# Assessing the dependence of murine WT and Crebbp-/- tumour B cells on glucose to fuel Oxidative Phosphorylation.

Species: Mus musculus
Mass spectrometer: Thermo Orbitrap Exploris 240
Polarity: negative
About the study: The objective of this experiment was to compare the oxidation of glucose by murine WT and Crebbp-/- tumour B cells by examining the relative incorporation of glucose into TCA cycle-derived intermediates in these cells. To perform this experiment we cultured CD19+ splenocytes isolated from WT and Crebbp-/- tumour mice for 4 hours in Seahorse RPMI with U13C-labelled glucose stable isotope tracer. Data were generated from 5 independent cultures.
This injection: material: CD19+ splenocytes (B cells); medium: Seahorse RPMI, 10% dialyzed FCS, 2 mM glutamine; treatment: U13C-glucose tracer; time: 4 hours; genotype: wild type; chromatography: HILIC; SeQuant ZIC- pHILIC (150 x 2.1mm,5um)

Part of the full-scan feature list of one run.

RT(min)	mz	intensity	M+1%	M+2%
9.07	142.016	3.4e4	-	-
9.09	252.924	5.7e5	-	-
9.09	259.971	4.4e5	-	-
9.09	234.914	4.2e5	-	-
9.09	297.956	3.4e5	-	-
9.09	219.978	1.6e5	-	-
9.09	74.025	1.4e5	-	-
9.09	449.076	9.1e4	-	-
9.09	333.059	8.7e4	-	-
9.09	275.936	6.6e4	-	-
9.09	88.988	3.4e4	-	-
9.09	198.992	3.3e4	-	-
9.10	335.966	2.6e5	-	-
9.10	455.924	1.9e5	-	-
9.10	523.999	1.6e5	-	-
9.10	352.890	1.3e5	-	-
9.10	377.922	1.1e5	-	-
9.10	288.997	5.6e4	-	-
9.12	433.942	4.8e5	-	-
9.12	672.939	2.2e5	-	-
9.12	555.865	2.1e5	-	-
9.12	749.856	1.8e5	-	-
9.12	96.960	1.5e5	-	-
9.12	653.842	1.4e5	-	-
9.12	751.819	1.1e5	-	-
9.13	158.925	6.3e5	-	-
9.13	629.896	4.8e5	-	-
9.13	727.873	3.6e5	-	-
9.13	825.850	2.1e5	-	-
9.13	194.939	2.0e5	-	-
9.13	165.021	6.8e4	-	-
9.15	194.900	5.5e5	-	-
9.15	73.030	5.1e5	-	-
9.15	198.893	2.9e5	-	-
9.15	804.329	1.5e5	-	-
9.15	294.872	1.4e5	-	-
9.15	755.341	1.3e5	-	-
9.15	78.957	9.5e4	-	-
9.15	301.023	4.2e4	-	-
9.16	298.858	2.6e5	-	-
9.16	78.961	1.2e5	-	-
9.16	634.746	1.1e5	-	-
9.16	803.293	5.8e4	-	-
9.16	140.977	5.4e4	-	-
9.16	117.056	4.6e4	-	-
9.16	166.016	4.2e4	-	-
9.16	216.916	3.3e4	-	-
9.18	91.022	5.5e5	-	-
9.18	880.785	3.5e5	-	-
9.18	496.863	2.5e5	-	-
9.18	588.858	1.1e5	-	-
9.18	693.344	1.0e5	-	-
9.18	73.231	9.3e4	-	-
9.18	416.843	7.7e4	-	-
9.18	743.335	7.2e4	-	-
9.18	831.796	6.5e4	-	-
9.18	495.867	6.3e4	-	-
9.18	126.056	6.1e4	-	-
9.18	140.035	6.1e4	-	-
9.18	280.848	6.0e4	-	-
9.18	182.046	6.0e4	-	-
9.18	286.010	5.3e4	-	-
9.18	610.814	4.8e4	-	-
9.18	211.010	4.7e4	-	-
9.18	882.789	3.9e4	-	-
9.19	840.310	4.5e5	19	-
9.19	398.886	2.1e5	-	-
9.19	889.298	2.0e5	-	-
9.19	514.818	1.2e5	-	-
9.19	165.058	1.1e5	-	-
9.19	852.282	7.5e4	-	-
9.19	554.779	6.6e4	-	-
9.19	322.045	6.2e4	-	-
9.19	220.179	6.0e4	-	-
9.19	239.060	4.9e4	-	-
9.19	621.976	4.7e4	-	-
9.21	791.321	5.9e5	21	-
9.21	316.869	2.6e5	-	-
9.21	74.025	1.8e5	-	-
9.21	194.954	1.3e5	-	-
9.21	490.881	1.3e5	-	-
9.21	176.942	8.8e4	-	-
9.21	686.835	7.7e4	-	-
9.21	488.888	4.3e4	-	-
9.21	235.170	4.0e4	-	-
9.21	97.726	3.7e4	-	-
9.21	328.983	3.6e4	-	-
9.21	92.022	3.6e4	-	-
9.23	742.333	3.8e5	-	-
9.23	793.799	1.6e5	-	-
9.23	732.722	1.3e5	-	-
9.23	74.991	9.6e4	-	-
9.23	744.810	9.0e4	-	-
9.23	132.946	8.4e4	-	-
9.23	416.850	7.4e4	-	-
9.23	76.093	5.1e4	-	-
9.23	175.947	4.7e4	-	-
9.23	94.030	4.3e4	-	-
9.23	129.092	3.5e4	-	-
9.23	183.066	3.5e4	-	-
9.23	197.155	3.3e4	-	-
9.23	292.907	3.2e4	-	-
9.24	806.754	2.1e5	-	-
9.24	790.375	7.8e4	-	-
9.24	226.931	6.4e4	-	-
9.24	854.759	5.2e4	-	-
9.24	784.812	4.9e4	-	-
9.24	741.387	4.4e4	-	-
9.24	125.024	3.2e4	-	-
9.26	652.756	1.7e5	-	-
9.26	415.845	1.6e5	-	-
9.26	708.776	1.0e5	-	-
9.26	397.890	7.0e4	-	-
9.26	891.776	4.8e4	-	-
9.26	820.756	4.6e4	-	-
9.26	83.014	4.5e4	-	-
9.26	866.733	4.4e4	-	-
9.26	182.997	3.5e4	-	-
9.27	89.043	3.8e5	-	-
9.27	797.942	1.2e5	-	-
9.27	842.787	7.9e4	-	-
9.29	194.942	2.1e5	-	-
9.29	292.914	1.3e5	-	-
9.29	176.931	1.1e5	-	-
9.29	633.764	4.4e4	-	-
9.29	113.061	4.1e4	-	-
9.29	594.840	4.0e4	-	-
9.29	198.077	3.7e4	-	-
9.29	766.332	3.2e4	-	-
9.30	706.814	3.1e5	-	-
9.30	804.791	2.1e5	-	-
9.30	179.056	4.3e4	-	-
9.30	103.004	4.0e4	-	-
9.30	103.040	4.0e4	-	-
9.30	301.023	3.7e4	-	-
9.32	230.991	1.2e5	-	-
9.32	723.910	6.6e4	-	-
9.32	297.244	4.4e4	-	-
9.32	226.007	3.6e4	-	-
9.32	778.303	3.5e4	-	-
9.32	224.093	3.4e4	-	-
9.32	610.841	3.3e4	-	-
9.33	624.800	2.4e5	-	-
9.33	136.024	6.3e4	-	-
9.33	768.756	6.0e4	-	-
9.33	538.819	5.5e4	-	-
9.33	636.796	3.7e4	-	-
9.33	749.855	3.6e4	-	-
9.33	166.066	3.4e4	-	-
9.35	115.004	5.3e5	-	-
9.35	91.022	4.7e5	-	-
9.35	445.053	1.8e5	-	-
9.35	726.769	4.7e4	-	-
9.35	187.098	3.5e4	-	-
9.35	195.997	3.4e4	-	-
9.36	608.836	4.8e5	-	-
9.36	294.872	1.9e5	-	-
9.36	116.929	1.6e5	-	-
9.36	828.735	1.1e5	-	-
9.36	612.803	1.1e5	-	-
9.36	780.729	5.0e4	-	-
9.36	238.977	5.0e4	-	-
9.36	282.995	4.6e4	-	-
9.36	653.757	3.3e4	-	-
9.38	681.770	7.2e4	-	-
9.38	526.834	5.9e4	-	-
9.38	72.993	4.2e4	-	-
9.38	657.824	3.8e4	-	-
9.38	299.044	3.6e4	-	-
9.38	821.888	3.5e4	-	-
9.40	601.988	4.2e5	14	-
9.40	198.893	2.3e5	-	-
9.40	817.744	5.7e4	-	-
9.40	816.762	5.4e4	-	-
9.40	608.824	4.6e4	-	-
9.40	801.366	4.3e4	-	-
9.40	895.918	4.3e4	-	-
9.40	316.910	4.0e4	-	-
9.41	178.884	5.6e5	-	-
9.41	194.900	3.7e5	-	-
9.41	135.030	2.6e5	-	-
9.41	699.965	1.2e5	-	-
9.41	718.786	9.5e4	-	-
9.41	750.733	8.6e4	-	-
9.41	722.778	7.9e4	-	-
9.41	629.135	5.2e4	-	-
9.41	677.780	4.9e4	-	-
9.41	778.765	4.8e4	-	-
9.41	155.044	3.7e4	-	-
9.43	504.011	5.2e5	-	-
9.43	414.886	6.9e4	-	-
9.43	779.747	6.8e4	-	-
9.43	437.177	4.2e4	-	-
9.44	91.022	5.0e5	-	-
9.44	186.104	3.0e5	-	-
9.44	628.792	5.5e4	-	-
9.44	668.815	5.1e4	-	-
9.44	775.759	4.1e4	-	-
9.44	457.856	3.3e4	-	-
9.46	74.025	1.6e5	-	-
